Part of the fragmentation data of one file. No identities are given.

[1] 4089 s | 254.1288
254.1288	100
